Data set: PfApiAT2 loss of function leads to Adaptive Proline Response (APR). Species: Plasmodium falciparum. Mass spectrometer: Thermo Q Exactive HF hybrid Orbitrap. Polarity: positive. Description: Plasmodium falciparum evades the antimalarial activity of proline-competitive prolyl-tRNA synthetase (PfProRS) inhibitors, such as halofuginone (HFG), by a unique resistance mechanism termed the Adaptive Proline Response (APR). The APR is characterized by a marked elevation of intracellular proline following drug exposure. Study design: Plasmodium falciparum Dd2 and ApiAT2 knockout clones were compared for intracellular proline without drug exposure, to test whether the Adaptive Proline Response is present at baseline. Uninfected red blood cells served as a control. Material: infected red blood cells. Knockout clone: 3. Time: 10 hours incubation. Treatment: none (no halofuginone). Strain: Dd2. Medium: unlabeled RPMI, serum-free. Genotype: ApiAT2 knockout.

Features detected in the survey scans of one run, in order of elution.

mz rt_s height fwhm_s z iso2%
608.524 108 4.2e5 4 1 -
500.394 108 3.7e5 6 - -
431.094 108 3.6e5 2 1 -
594.160 108 3.6e5 3 1 -
230.146 108 3.4e5 3 - -
565.407 108 3.3e5 3 1 -
534.436 108 2.3e5 3 - -
365.319 108 2.2e5 4 - -
623.560 108 2.2e5 3 - -
427.304 108 2.1e5 2 - -
265.003 108 1.5e6 3 - -
577.518 108 1.5e6 3 1 11
516.426 108 1.5e6 4 1 -
645.542 108 1.3e6 4 1 9
337.273 108 1.2e6 4 1 -
488.394 108 1.1e6 5 1 -
603.534 108 1.1e6 3 1 -
605.550 108 9.8e5 3 1 10
474.378 108 9.4e5 4 1 -
481.388 108 9.4e5 3 1 -
272.969 108 8.6e5 4 - -
641.511 108 8.5e5 5 1 -
439.341 108 8.0e5 4 1 18
514.409 108 7.8e5 5 1 -
532.409 108 7.2e5 3 - -
200.972 108 7.1e5 4 - -
518.441 108 6.7e5 2 1 -
295.226 108 5.9e5 7 - -
448.305 108 5.9e5 3 1 -
455.372 108 5.8e5 4 1 -
512.415 108 5.8e5 2 1 -
521.381 108 5.3e5 4 1 -
483.404 108 5.3e5 2 - -
182.962 108 5.2e5 4 - -
494.392 108 5.1e5 4 - -
215.127 108 5.0e5 4 - -
161.132 108 5.0e5 3 - -
368.338 108 4.8e5 4 - -
595.529 108 4.8e5 3 1 -
285.242 108 4.8e5 4 - -
639.495 108 4.7e5 4 1 -
517.371 108 4.6e5 2 1 55
453.260 108 4.4e5 4 1 -
601.518 108 4.4e5 3 1 -
619.528 108 4.4e5 3 - -
490.374 108 4.3e5 3 - -
621.544 108 4.0e5 3 1 -
147.117 108 4.0e5 3 - -
243.210 108 4.0e5 2 - -
664.586 108 3.9e5 4 1 -
175.148 108 3.8e5 3 - -
311.257 108 3.6e5 5 - -
667.526 108 3.6e5 5 1 -
523.397 108 3.5e5 4 1 -
135.117 108 3.3e5 3 - -
626.570 108 3.3e5 4 1 -
619.308 108 3.2e5 2 - -
575.502 108 3.2e5 4 1 -
586.540 108 3.2e5 3 1 -
495.330 108 3.1e5 3 - -
270.279 108 3.1e5 4 - -
263.236 108 3.0e5 4 - -
149.132 108 2.9e5 3 - -
542.206 108 2.8e5 4 - -
227.033 108 2.7e5 4 - -
70.951 108 2.6e5 2 - -
327.289 108 2.6e5 4 - -
293.210 108 2.5e5 6 - -
179.970 108 2.5e5 2 - -
446.347 108 2.5e5 5 - -
105.070 108 2.5e5 2 - -
455.336 108 2.4e5 3 - -
589.481 108 2.4e5 3 - -
445.367 108 2.3e5 6 - -
425.325 108 2.3e5 5 - -
525.180 108 2.2e5 5 - -
598.540 108 2.2e5 4 - -
531.366 108 2.1e5 2 - -
499.399 108 2.1e5 3 - -
437.326 108 2.1e5 5 - -
383.366 108 2.1e5 2 - -
569.315 108 2.7e5 2 - -
219.210 108 2.2e5 3 - -
460.362 109 2.2e5 5 - -
661.155 109 2.7e5 3 - -
294.951 109 2.2e5 4 - -
399.325 110 6.7e5 4 1 -
217.143 110 5.0e5 4 - -
490.410 110 4.7e5 4 1 -
473.383 110 2.1e5 4 - -
495.366 110 4.0e5 4 1 -
393.285 110 2.3e5 4 - -
457.328 110 1.2e6 2 1 -
616.175 110 8.4e5 2 1 -
435.346 110 4.3e5 3 1 -
411.310 110 3.1e5 5 - -
277.128 110 9.8e5 4 1 -
203.091 110 6.2e5 3 - -
418.175 110 3.3e5 5 - -
255.195 110 2.5e5 7 - -
452.373 110 2.3e5 2 - -
522.238 111 7.9e5 3 1 -
157.049 111 4.7e5 3 - -
484.184 111 4.1e5 3 1 -
674.643 111 3.8e5 3 1 -
313.237 111 2.6e5 4 - -
676.658 111 2.5e5 3 1 -
446.311 111 2.3e5 5 - -
423.235 111 2.1e5 3 - -
687.300 111 2.7e5 3 1 -
671.613 111 5.5e5 3 - -
672.627 111 2.9e5 4 1 -
439.230 111 2.3e5 3 - -
329.149 112 5.4e5 4 1 -
671.270 112 2.2e5 5 1 -
656.633 112 2.1e5 3 1 -
670.610 112 1.2e6 3 - -
668.594 112 1.0e6 3 1 -
369.181 112 2.5e5 3 - -
387.154 112 2.2e5 4 - -
211.109 112 1.5e6 3 1 -
98.984 112 7.3e5 3 - -
655.275 112 7.1e5 5 1 -
418.279 112 6.2e5 6 1 -
155.047 112 5.2e5 3 - -
644.597 112 4.2e5 3 1 -
434.274 112 3.4e5 5 - -
597.270 112 2.9e5 3 1 -
448.186 112 2.7e5 4 - -
72.069 112 2.6e5 2 - -
174.149 112 2.6e5 3 - -
626.587 112 2.5e5 3 1 -
634.612 112 2.3e5 3 1 -
602.587 112 6.5e5 3 1 -
404.264 112 2.2e5 5 - -
620.597 113 9.9e5 3 1 -
279.112 113 5.6e5 5 - -
269.211 113 2.9e5 7 - -
622.612 113 2.4e5 4 - -
508.207 113 1.6e6 4 1 -
195.138 113 3.6e5 7 - -
210.112 113 3.1e5 3 - -
618.581 113 2.6e5 3 1 -
657.254 113 2.1e5 4 1 -
178.086 114 6.0e5 3 - -
454.173 114 5.2e5 6 - -
663.241 114 8.6e5 5 1 12
510.225 114 2.2e5 2 - -
171.101 114 2.2e5 8 - -
566.550 115 1.1e6 2 1 -
633.231 115 6.1e5 4 1 -
564.534 115 4.1e5 3 1 -
325.118 115 3.1e5 9 - -
546.524 115 3.0e5 3 1 -
548.540 115 2.8e5 2 1 -
318.190 115 2.5e5 7 - -
568.566 115 1.4e6 2 1 9
269.128 115 1.1e6 8 1 -
99.044 115 2.8e5 8 - -
274.164 115 2.7e5 3 - -
560.500 115 6.1e5 3 1 -
303.289 115 4.1e5 3 1 -
368.388 115 2.6e5 3 - -
399.249 115 8.5e5 3 1 -
518.493 115 4.7e5 2 1 -
536.503 115 4.5e5 3 1 -
556.441 115 3.5e5 2 1 -
239.127 115 2.7e5 4 - -
540.535 116 1.3e6 3 1 8
289.273 116 4.7e5 3 - -
703.706 116 4.0e5 3 1 17
625.264 117 3.2e5 7 - -
256.227 117 3.4e5 4 - -
370.294 117 3.1e5 3 - -
510.487 117 2.6e5 3 1 -
292.284 117 2.4e5 3 - -
275.257 117 9.5e5 3 - -
84.584 117 6.0e5 3 - -
254.211 117 4.2e5 5 - -
492.477 117 3.4e5 3 - -
75.185 117 2.9e5 3 - -
261.242 117 2.4e5 4 - -
409.174 117 1.4e6 2 1 -
408.307 117 1.2e6 3 - -
75.074 117 6.7e5 3 - -
250.177 117 4.0e5 3 - -
339.323 117 3.6e5 4 - -
724.526 117 3.5e5 2 1 -
227.164 117 3.0e5 4 - -
266.172 117 2.2e5 3 - -
229.199 118 1.1e6 3 - -
272.222 118 3.6e5 5 - -
208.169 118 1.4e6 3 1 -
173.132 118 6.4e5 4 1 -
163.148 118 4.2e5 3 - -
339.365 118 2.9e5 4 - -
136.021 118 2.3e5 6 - -
191.143 118 8.0e5 3 - -
245.174 118 5.6e5 3 1 -
299.138 118 4.8e5 5 1 -
237.184 118 4.1e5 6 - -
290.159 118 2.3e5 6 - -
209.153 118 1.4e6 3 1 -
211.169 118 8.3e5 4 1 -
312.325 118 7.9e5 3 1 -
193.159 118 7.9e5 3 1 -
120.056 118 6.7e5 4 - -
673.659 118 6.4e5 3 1 -
247.226 118 5.9e5 3 - -
175.148 118 4.1e5 4 - -
509.278 118 4.1e5 5 - -
181.158 118 3.8e5 4 - -
522.223 118 3.2e5 3 - -
356.278 118 3.1e5 3 1 -
358.308 118 2.9e5 3 - -
409.311 118 2.7e5 3 - -
170.154 118 2.7e5 3 - -
191.179 118 2.4e5 3 - -
221.175 118 2.3e5 3 - -
238.216 118 2.3e5 4 - -
387.180 119 6.8e5 3 1 -
647.644 119 3.9e5 3 1 -
542.249 119 3.4e5 3 - -
324.325 119 2.9e5 4 - -
376.297 119 4.7e5 1 - -
367.335 119 3.2e5 5 1 -
478.197 119 1.5e6 4 1 -
217.107 119 4.5e5 5 - -
500.179 119 2.7e5 6 1 -
265.003 120 1.1e6 8 - -
113.060 120 3.9e5 7 - -
233.211 120 3.1e5 2 - -
380.351 120 2.2e5 3 - -
192.138 120 1.1e6 3 1 -
282.279 120 6.2e5 3 1 -
376.318 121 9.3e5 3 1 -
364.341 121 4.9e5 3 1 -
532.355 121 4.3e5 4 1 -
284.294 121 4.2e5 3 1 -
347.315 121 4.1e5 2 1 -
390.313 121 2.2e5 2 - -
256.117 121 7.3e5 5 - -
350.326 121 4.2e5 4 1 -
100.076 121 3.5e5 6 - -
395.363 121 3.1e5 2 - -
336.201 121 2.7e5 3 - -
283.153 121 2.7e5 7 - -
191.164 121 2.4e5 3 - -
125.060 121 2.3e5 14 - -
212.201 121 7.2e5 3 1 -
333.299 121 4.6e5 3 - -
565.566 121 3.2e5 3 1 -
595.254 121 2.4e5 3 1 -
374.302 121 1.5e6 3 1 -
224.091 121 5.5e5 3 - -
213.112 121 2.3e5 8 - -
228.232 122 4.8e5 3 - -
184.097 122 2.7e5 2 - -
171.138 122 2.5e5 3 - -
249.206 122 1.3e6 2 1 -
169.086 122 8.6e5 5 - -
256.263 122 5.2e5 2 1 -
151.096 122 3.9e5 5 - -
627.244 122 3.5e5 6 1 -
335.294 122 3.3e5 3 - -
173.153 122 2.9e5 2 - -
127.112 122 2.9e5 5 - -
285.123 122 2.4e5 6 - -
195.123 122 2.1e5 9 - -
307.247 122 1.3e6 2 1 -
414.320 122 8.0e5 2 1 -
537.535 122 6.6e5 2 1 -
371.123 122 2.3e5 2 - -
225.148 122 3.6e5 6 - -
324.274 123 4.1e5 2 - -
400.305 123 8.8e5 2 1 -
291.252 123 8.0e5 2 - -
233.174 123 7.8e5 2 - -
324.289 123 7.1e5 3 1 -
308.279 123 3.6e5 2 - -
217.158 123 2.7e5 3 - -
157.122 123 2.4e5 3 - -
383.279 123 2.2e5 2 - -
366.299 123 1.0e6 3 1 -
250.177 123 9.8e5 2 - -
382.315 123 8.5e5 2 1 40
166.086 123 6.7e5 3 - -
348.289 123 5.3e5 3 - -
277.237 123 4.8e5 2 - -
200.201 123 4.5e5 2 - -
408.368 123 4.1e5 2 - -
308.243 123 4.1e5 2 - -
394.352 123 3.8e5 2 - -
365.289 123 3.5e5 2 - -
235.190 123 2.9e5 2 - -
223.169 123 2.8e5 4 - -
279.180 123 2.5e5 2 - -
294.263 123 2.1e5 2 - -
380.336 124 1.2e6 2 1 -
101.060 124 8.1e5 3 - -
631.275 124 7.8e5 2 1 -
319.298 124 5.3e5 3 1 -
298.273 124 4.3e5 2 - -
179.106 124 4.0e5 8 - -
494.192 124 4.0e5 3 1 -
581.239 124 3.8e5 2 - -
165.091 124 3.7e5 8 - -
335.221 124 2.3e5 3 - -
83.085 124 2.3e5 3 - -
349.258 124 2.2e5 1 - -
480.176 124 2.1e5 2 - -
659.269 124 2.1e5 2 - -
179.143 124 1.4e6 2 1 -
183.078 124 1.4e6 2 - -
368.315 124 1.2e6 4 1 -
293.195 124 1.2e6 2 1 19
613.265 124 9.6e5 2 1 -
375.154 124 9.3e5 2 1 -
198.052 124 9.0e5 2 - -
372.347 124 8.1e5 2 1 -
95.086 124 7.7e5 3 - -
645.291 124 7.1e5 2 1 -
115.076 124 7.1e5 4 - -
141.091 124 6.5e5 6 - -
97.065 124 5.8e5 7 - -
347.159 124 5.3e5 2 - -
139.075 124 5.1e5 6 - -
133.101 124 4.9e5 3 - -
229.143 124 4.2e5 3 - -
440.357 124 4.1e5 2 - -
673.285 124 3.9e5 2 1 -
366.284 124 3.6e5 2 - -
155.046 124 3.5e5 2 - -
377.045 124 3.4e5 1 - -
482.228 124 3.4e5 2 - -
172.169 124 3.2e5 2 - -
178.086 124 3.1e5 3 - -
233.153 124 3.1e5 3 - -
310.222 124 3.1e5 2 - -
149.096 124 3.0e5 4 - -
239.200 124 3.0e5 3 - -
283.144 124 3.0e5 2 - -
368.263 124 3.0e5 2 - -
364.284 124 2.9e5 2 - -
382.295 124 2.8e5 2 - -
89.060 124 2.7e5 2 - -
223.133 124 2.7e5 6 - -
195.088 124 2.7e5 2 - -
177.127 124 2.3e5 7 - -
99.081 124 2.3e5 3 - -
142.122 124 2.1e5 4 - -
254.211 124 1.6e6 2 1 -
212.164 124 1.6e6 2 1 -
444.331 124 1.4e6 2 1 -
488.358 124 1.4e6 2 1 -
147.931 124 1.4e6 2 - -
149.931 124 1.4e6 2 - -
468.389 124 1.3e6 2 1 -
109.101 124 1.3e6 2 - -
532.384 124 1.2e6 2 1 -
268.227 124 1.2e6 2 1 -
207.159 124 1.1e6 8 - -
188.957 124 1.1e6 2 - -
183.101 124 1.0e6 7 - -
502.373 124 1.0e6 2 1 -
190.957 124 9.9e5 2 - -
251.164 124 9.8e5 3 1 -
155.106 124 9.7e5 3 - -
361.139 124 9.4e5 2 1 -
458.347 124 9.1e5 2 1 -
240.195 124 9.0e5 2 - -
326.305 124 8.9e5 3 1 -
161.132 124 8.6e5 2 - -
300.289 124 8.5e5 2 1 -
438.378 124 8.5e5 2 1 -
167.106 124 8.4e5 6 - -
363.310 124 8.4e5 2 1 -
512.415 124 8.4e5 2 1 -
121.101 124 7.7e5 4 - -
267.159 124 7.7e5 3 1 -
198.149 124 7.5e5 2 - -
546.400 124 7.5e5 2 1 -
229.180 124 6.9e5 2 - -
198.076 124 6.9e5 2 - -
186.149 124 6.8e5 2 - -
576.410 124 6.7e5 2 1 -
153.091 124 6.6e5 8 - -
137.096 124 6.6e5 5 - -
345.144 124 6.5e5 2 - -
575.503 124 6.5e5 2 1 -
151.112 124 6.4e5 2 - -
338.049 124 6.1e5 1 - -
212.092 124 6.1e5 2 - -
296.258 124 6.0e5 2 - -
386.326 124 5.7e5 2 - -
280.263 124 5.6e5 2 - -
172.133 124 5.6e5 3 - -
258.206 124 5.3e5 2 - -
308.294 124 5.3e5 2 1 -
151.148 124 5.3e5 2 - -
